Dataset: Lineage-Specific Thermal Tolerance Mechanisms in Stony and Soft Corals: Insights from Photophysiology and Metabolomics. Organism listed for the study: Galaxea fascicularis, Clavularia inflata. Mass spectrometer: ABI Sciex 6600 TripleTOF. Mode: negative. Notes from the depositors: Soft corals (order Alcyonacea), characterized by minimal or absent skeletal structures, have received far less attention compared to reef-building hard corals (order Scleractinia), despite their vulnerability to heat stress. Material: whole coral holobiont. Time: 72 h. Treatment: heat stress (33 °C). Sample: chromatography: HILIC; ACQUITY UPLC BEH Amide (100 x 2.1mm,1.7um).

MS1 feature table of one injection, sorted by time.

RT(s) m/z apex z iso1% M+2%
112 85.008 9.0e5 - - -
112 697.481 8.1e5 - - -
112 129.056 7.3e5 - - -
113 169.087 5.8e6 - - -
113 279.233 5.5e6 1 21 -
113 505.375 3.5e6 1 35 -
113 551.344 2.7e6 - - -
113 541.269 2.2e6 - - -
113 149.097 2.0e6 - - -
113 515.323 1.6e6 - - -
113 860.570 1.3e6 - - -
113 235.082 1.2e6 - - -
113 95.050 1.2e6 - - -
113 279.160 1.0e6 - - -
113 295.228 9.7e5 - - -
113 341.902 9.2e5 - - -
113 879.502 8.7e5 - - -
113 998.559 7.8e5 - - -
113 853.607 7.5e5 - - -
113 317.212 7.4e5 - - -
113 832.606 7.4e5 - - -
113 304.812 6.9e5 - - -
113 738.509 6.5e5 - - -
114 106.041 8.9e6 - - -
114 491.323 6.5e6 1 27 -
114 816.577 5.5e6 1 51 -
114 572.272 4.4e6 1 34 -
114 547.272 3.6e6 1 29 39
114 137.941 1.8e6 - - -
114 345.171 1.7e6 - - -
114 270.208 1.3e6 - - -
114 423.289 1.3e6 - - -
114 595.335 1.2e6 - - -
114 819.551 1.0e6 - - -
114 821.564 9.2e5 - - -
114 671.466 8.6e5 - - -
114 793.549 8.4e5 - - -
114 199.134 7.5e5 - - -
114 124.015 7.5e5 - - -
114 407.208 7.2e5 - - -
